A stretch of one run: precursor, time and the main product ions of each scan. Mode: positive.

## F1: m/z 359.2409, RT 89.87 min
Masse 122.9744 Int. 14
Masse 165.1239 Int. 13
Masse 179.0932 Int. 12
Masse 197.0179 Int. 17
Masse 211.1251 Int. 20
Masse 247.3104 Int. 15
Masse 255.1234 Int. 13
Masse 271.1237 Int. 46
Masse 285.1168 Int. 28
Masse 291.1562 Int. 14
Masse 299.0612 Int. 51
Masse 301.1385 Int. 24
Masse 313.2737 Int. 15
Masse 315.0721 Int. 12
Masse 317.1923 Int. 22
Masse 331.2263 Int. 14
Masse 341.2445 Int. 100
Masse 342.1289 Int. 46

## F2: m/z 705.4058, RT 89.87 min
Masse 123.0418 Int. 7
Masse 181.0846 Int. 5
Masse 184.0733 Int. 40
Masse 259.0650 Int. 100
Masse 453.2188 Int. 5
Masse 469.3296 Int. 25
Masse 579.3618 Int. 12

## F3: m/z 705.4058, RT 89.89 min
Masse 258.9893 Int. 57
Masse 469.3359 Int. 100
Masse 579.3542 Int. 9
Masse 617.4747 Int. 5
Masse 645.5702 Int. 8
Masse 647.3499 Int. 5
Masse 687.6977 Int. 18

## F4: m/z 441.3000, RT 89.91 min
Masse 137.0499 Int. 5
Masse 237.1448 Int. 5
Masse 251.1590 Int. 4
Masse 255.1233 Int. 6
Masse 269.2205 Int. 10
Masse 283.0900 Int. 10
Masse 295.1699 Int. 5
Masse 309.2242 Int. 6
Masse 311.0972 Int. 9
Masse 315.1093 Int. 6
Masse 353.2675 Int. 6
Masse 367.1434 Int. 8
Masse 381.2472 Int. 12
Masse 383.1843 Int. 8
Masse 405.2533 Int. 7
Masse 423.2824 Int. 25
Masse 424.3716 Int. 13
Masse 441.3058 Int. 100

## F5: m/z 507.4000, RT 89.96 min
Masse 375.2544 Int. 6
Masse 419.3683 Int. 10
Masse 433.2357 Int. 7
Masse 445.3721 Int. 5
Masse 447.3973 Int. 27
Masse 448.3730 Int. 8
Masse 449.3062 Int. 8
Masse 450.0417 Int. 25
Masse 461.3309 Int. 14
Masse 462.3273 Int. 45
Masse 471.4302 Int. 8
Masse 489.3415 Int. 100
Masse 490.2941 Int. 15

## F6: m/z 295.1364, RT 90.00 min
Masse 123.0655 Int. 9
Masse 137.0541 Int. 6
Masse 149.1619 Int. 8
Masse 181.0917 Int. 5
Masse 207.1361 Int. 6
Masse 221.1606 Int. 4
Masse 235.0985 Int. 16
Masse 237.0467 Int. 100
Masse 249.1348 Int. 6
Masse 253.0368 Int. 10
Masse 259.1423 Int. 10
Masse 263.2443 Int. 4
Masse 267.2623 Int. 5
Masse 277.2071 Int. 93
Masse 278.1759 Int. 5

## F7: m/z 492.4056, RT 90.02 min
Masse 433.4212 Int. 9
Masse 447.4231 Int. 12
Masse 448.3595 Int. 100
Masse 475.3876 Int. 23
Masse 476.3131 Int. 5

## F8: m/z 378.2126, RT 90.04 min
Masse 99.0163 Int. 11
Masse 100.0377 Int. 10
Masse 113.1150 Int. 10
Masse 123.0860 Int. 10
Masse 141.0286 Int. 12
Masse 290.2924 Int. 9
Masse 293.0672 Int. 9
Masse 315.1917 Int. 8
Masse 317.3832 Int. 9
Masse 318.2295 Int. 19
Masse 319.0955 Int. 13
Masse 320.2196 Int. 20
Masse 333.0920 Int. 8
Masse 343.1670 Int. 14
Masse 359.1983 Int. 11
Masse 360.1968 Int. 100
Masse 361.1466 Int. 47
Masse 362.0341 Int. 10

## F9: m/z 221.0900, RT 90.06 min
Masse 104.9681 Int. 7
Masse 116.9681 Int. 5
Masse 118.9838 Int. 63
Masse 132.9994 Int. 4
Masse 161.0306 Int. 44
Masse 179.0413 Int. 14
Masse 221.0878 Int. 100

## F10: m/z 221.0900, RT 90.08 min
Masse 113.1370 Int. 5
Masse 123.1465 Int. 6
Masse 149.1062 Int. 4
Masse 161.0652 Int. 28
Masse 163.1242 Int. 18
Masse 165.1029 Int. 14
Masse 175.1243 Int. 13
Masse 177.0942 Int. 8
Masse 179.0118 Int. 19
Masse 203.0816 Int. 100
Masse 204.1225 Int. 5

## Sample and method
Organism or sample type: Mus musculus
Acquired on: LTQ Orbitrap Velos
Material: lung
Time: 4 days
Method: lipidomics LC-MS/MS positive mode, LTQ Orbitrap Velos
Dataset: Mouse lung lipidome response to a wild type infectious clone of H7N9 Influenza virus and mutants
